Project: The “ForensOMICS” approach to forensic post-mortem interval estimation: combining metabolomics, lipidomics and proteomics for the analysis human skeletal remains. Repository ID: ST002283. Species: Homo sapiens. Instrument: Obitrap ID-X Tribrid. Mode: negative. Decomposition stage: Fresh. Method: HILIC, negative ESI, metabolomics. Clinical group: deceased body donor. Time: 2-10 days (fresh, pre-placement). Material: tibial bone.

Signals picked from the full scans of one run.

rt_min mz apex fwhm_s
8.42 887.599 5.6e4 6
8.42 881.670 4.8e4 5
8.42 370.159 3.8e4 110
8.42 760.525 3.1e4 34
8.43 783.596 1.5e5 6
8.43 1034.606 3.7e4 4
8.44 805.579 9.1e4 4
8.44 1063.743 3.0e4 4
8.45 799.584 9.2e4 6
8.46 811.619 1.3e5 5
8.46 759.575 1.1e5 8
8.46 1095.880 1.1e5 6
8.46 893.564 7.9e4 6
8.46 967.568 5.4e4 5
8.46 744.552 5.2e4 5
8.47 899.581 1.4e5 5
8.47 588.511 4.9e4 4
8.47 1097.884 3.5e4 5
8.48 961.551 6.0e4 8
8.49 825.601 1.1e5 5
8.49 568.529 1.0e5 5
8.49 466.300 3.4e4 8
8.50 847.580 5.8e4 7
8.50 987.566 5.4e4 6
8.50 1074.750 3.1e4 27
8.50 798.423 3.0e4 6
8.50 1121.895 1.5e5 5
8.50 851.622 1.4e5 5
8.50 925.596 1.4e5 5
8.50 445.258 1.3e5 34
8.50 837.634 8.9e4 4
8.50 1046.716 8.3e4 33
8.50 919.582 7.8e4 5
8.50 914.696 7.1e4 18
8.50 993.583 6.9e4 4
8.50 954.649 5.6e4 26
8.50 1193.934 5.3e4 3
8.50 1088.758 4.0e4 5
8.50 931.682 3.8e4 12
8.50 1055.554 3.7e4 3
